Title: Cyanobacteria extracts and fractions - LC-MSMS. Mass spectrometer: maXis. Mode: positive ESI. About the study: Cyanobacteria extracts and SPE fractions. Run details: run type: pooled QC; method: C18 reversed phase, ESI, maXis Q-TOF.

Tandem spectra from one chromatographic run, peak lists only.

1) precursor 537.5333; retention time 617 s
{"mz_array": [281.281,282.266,283.269,299.293,300.296,537.539],
 "intensity_array": [184,1000,212,213,41,27]}

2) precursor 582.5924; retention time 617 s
{"mz_array": [281.281,282.266,283.269,299.293,300.297,537.534,538.534],
 "intensity_array": [294,1000,161,462,95,170,85]}

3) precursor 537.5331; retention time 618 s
{"mz_array": [200.934,281.282,282.266,283.268,299.293,300.294,310.299,537.528],
 "intensity_array": [28,145,1000,207,204,48,27,38]}

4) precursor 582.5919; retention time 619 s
{"mz_array": [158.940,226.936,281.282,282.265,283.268,284.270,299.294,300.296,537.535,538.534],
 "intensity_array": [33,64,278,1000,237,29,410,133,269,95]}

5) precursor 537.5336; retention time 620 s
{"mz_array": [132.960,184.864,200.934,264.253,281.282,282.267,283.268,299.293,300.298,499.271],
 "intensity_array": [47,27,114,27,181,1000,255,153,36,27]}

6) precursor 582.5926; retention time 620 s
{"mz_array": [158.939,175.012,226.936,243.925,281.281,282.266,283.272,299.293,300.295,537.537],
 "intensity_array": [72,36,117,32,330,1000,177,353,130,121]}

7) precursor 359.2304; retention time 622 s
{"mz_array": [90.943,158.940,191.008,222.961,226.935,359.232],
 "intensity_array": [431,248,43,45,149,1000]}

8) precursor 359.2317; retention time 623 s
{"mz_array": [90.943,111.022,156.964,158.940,187.089,226.935,268.083,291.117,359.231],
 "intensity_array": [112,50,78,283,66,105,78,51,1000]}

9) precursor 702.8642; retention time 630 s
{"mz_array": [90.943,158.940,160.994,226.934,227.934,294.923,362.918,551.327,607.390,663.449],
 "intensity_array": [127,144,68,1000,35,47,136,45,75,27]}

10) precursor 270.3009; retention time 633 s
{"mz_array": [134.974,186.201,187.204,226.236,227.237,268.248,270.301],
 "intensity_array": [43,356,145,194,63,34,1000]}

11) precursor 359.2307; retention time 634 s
{"mz_array": [90.944,156.963,158.940,226.939,289.090,357.149,357.199,359.230],
 "intensity_array": [235,48,203,43,40,76,52,1000]}

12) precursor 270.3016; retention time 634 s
{"mz_array": [83.051,102.097,132.958,134.978,186.200,187.202,226.236,227.243,268.249,270.301],
 "intensity_array": [57,29,37,33,292,43,260,38,43,1000]}
